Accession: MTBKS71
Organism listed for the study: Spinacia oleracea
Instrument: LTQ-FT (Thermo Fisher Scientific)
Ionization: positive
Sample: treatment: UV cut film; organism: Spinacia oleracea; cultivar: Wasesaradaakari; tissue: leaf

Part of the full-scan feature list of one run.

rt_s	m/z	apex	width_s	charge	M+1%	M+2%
1067	550.178	1.2e4	9	-	-	-
1069	308.001	9.4e3	22	-	-	-
1071	931.419	8.7e3	5	-	-	-
1071	656.351	8.4e3	11	-	-	-
1073	386.202	1.1e4	7	-	-	-
1074	460.688	9.7e3	36	-	-	-
1074	956.320	8.4e3	7	-	-	-
1076	1095.277	2.3e4	11	-	-	-
1076	1095.479	1.9e4	9	-	-	-
1076	691.024	1.8e4	14	-	-	-
1076	614.245	1.8e4	24	-	-	-
1076	1095.679	1.2e4	7	-	-	-
1076	541.282	1.2e4	32	-	-	-
1076	1382.007	1.1e4	11	-	-	-
1076	425.252	1.0e4	40	-	-	-
1076	614.234	8.2e3	11	-	-	-
1078	1095.878	1.3e4	7	-	-	-
1078	473.202	1.2e4	7	-	-	-
1078	394.875	1.0e4	18	-	-	-
1078	1095.078	9.5e3	9	-	-	-
1080	533.151	9.5e3	7	-	-	-
1082	550.178	1.8e4	11	-	-	-
1082	236.184	1.7e4	23	-	-	-
1083	308.001	1.1e4	16	-	-	-
1085	1135.324	1.2e4	11	-	-	-
1085	309.998	1.0e4	40	-	-	-
1087	642.223	9.5e3	13	-	-	-
1089	236.184	2.0e4	34	-	-	-
1089	691.042	1.7e4	29	-	-	-
1089	789.757	1.4e4	22	-	-	-
1089	1105.643	1.1e4	27	-	-	-
1089	921.379	1.1e4	27	-	-	-
1091	696.149	1.8e4	7	-	-	-
1091	695.749	1.8e4	7	-	-	-
1091	695.949	1.8e4	5	-	-	-
1091	368.570	8.2e3	18	-	-	-
1093	691.054	2.1e4	27	-	-	-
1093	614.272	2.0e4	33	-	-	-
1093	552.853	1.6e4	14	-	-	-
1093	394.895	1.2e4	29	-	-	-
